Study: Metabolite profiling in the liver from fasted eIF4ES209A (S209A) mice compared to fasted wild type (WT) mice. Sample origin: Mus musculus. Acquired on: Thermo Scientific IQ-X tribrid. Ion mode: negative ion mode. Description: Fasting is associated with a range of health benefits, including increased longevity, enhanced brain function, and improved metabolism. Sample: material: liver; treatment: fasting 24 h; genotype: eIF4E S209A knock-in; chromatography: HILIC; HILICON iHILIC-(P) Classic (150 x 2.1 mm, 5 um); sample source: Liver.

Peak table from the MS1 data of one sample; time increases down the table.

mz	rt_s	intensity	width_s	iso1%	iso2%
383.151	444	4.4e4	7	-	-
610.199	444	4.1e4	7	-	-
793.306	444	3.7e4	7	-	-
359.151	444	2.7e4	6	-	-
155.059	444	2.6e4	10	-	-
839.287	444	2.3e4	6	-	-
185.057	444	2.3e4	6	-	-
292.072	444	1.7e4	7	-	-
217.072	444	1.5e4	12	-	-
110.072	444	1.5e4	10	-	-
232.083	446	1.9e5	7	-	-
78.959	446	1.6e5	9	-	-
428.109	446	1.2e5	7	-	-
226.049	446	8.2e4	9	-	-
772.252	446	6.7e4	7	23	-
112.052	446	3.9e4	19	-	-
152.996	446	3.6e4	9	-	-
493.181	446	2.9e4	6	-	-
181.028	446	2.7e4	7	-	-
367.047	446	2.6e4	12	-	-
192.988	446	1.9e4	6	-	-
160.062	446	1.6e4	16	-	-
152.044	446	1.4e4	6	-	-
515.149	447	2.2e5	13	23	12
594.182	447	1.2e5	7	22	-
337.078	447	1.1e5	9	-	-
365.052	447	7.9e4	12	-	-
800.266	447	5.9e4	4	-	-
668.178	447	3.4e4	7	-	-
103.999	447	3.1e4	12	-	-
100.986	447	1.7e4	13	-	-
802.216	449	1.5e5	7	35	-
259.057	449	9.9e4	7	-	-
192.088	449	2.3e4	12	-	-
93.035	449	2.2e4	59	-	-
119.976	449	2.0e4	32	-	-
305.100	449	1.8e4	9	-	-
698.142	450	1.5e5	7	31	-
266.088	450	1.4e5	7	-	-
308.042	450	1.1e5	7	-	-
130.087	450	8.5e4	63	-	-
595.110	450	6.8e4	9	28	-
112.986	450	6.4e4	66	-	-
116.983	450	6.3e4	10	-	-
302.055	450	6.2e4	9	-	-
823.157	450	6.1e4	6	-	-
114.936	450	5.0e4	28	-	-
425.569	450	4.3e4	6	-	-
130.931	450	4.1e4	9	-	-
100.532	450	4.1e4	7	-	-
151.018	450	3.9e4	7	-	-
178.072	450	3.9e4	22	-	-
73.791	450	3.4e4	9	-	-
158.046	450	3.0e4	9	-	-
184.062	450	2.7e4	17	-	-
98.967	450	2.6e4	53	-	-
110.008	450	2.3e4	6	-	-
652.119	450	2.3e4	6	-	-
497.148	450	2.3e4	10	-	-
71.766	450	2.2e4	13	-	-
171.078	450	2.1e4	20	-	-
157.123	450	2.1e4	62	-	-
235.170	450	1.9e4	10	-	-
85.004	450	1.6e4	12	-	-
191.056	450	1.5e4	12	-	-
244.083	452	1.2e5	7	-	-
74.991	452	7.0e4	20	-	-
295.060	452	6.2e4	7	-	-
95.577	452	5.7e4	7	-	-
91.030	452	4.7e4	20	-	-
882.176	452	4.5e4	6	-	-
287.341	452	4.4e4	10	-	-
852.144	452	3.5e4	6	-	-
143.281	452	3.0e4	9	-	-
555.117	452	3.0e4	7	-	-
231.087	452	2.9e4	12	-	-
164.072	452	2.3e4	63	-	-
73.792	452	2.0e4	9	-	-
132.929	452	1.9e4	7	-	-
90.010	452	1.8e4	16	-	-
72.014	452	1.7e4	9	-	-
784.215	452	1.7e4	6	-	-
80.965	453	1.7e5	16	-	-
143.071	453	8.0e4	7	-	-
167.017	453	7.1e4	9	-	-
284.787	453	4.8e4	10	-	-
95.579	453	4.1e4	7	-	-
558.064	453	3.5e4	9	-	-
256.237	453	3.1e4	10	-	-
663.169	453	2.9e4	7	-	-
156.067	453	2.7e4	17	-	-
189.041	453	2.6e4	16	-	-
143.285	453	2.2e4	7	-	-
114.902	453	2.1e4	59	-	-
127.040	453	2.1e4	7	-	-
324.076	453	1.8e4	12	-	-
88.004	453	1.7e4	20	-	-
104.035	453	1.5e4	13	-	-
376.102	455	1.3e5	10	17	-
70.347	455	1.2e5	7	-	-
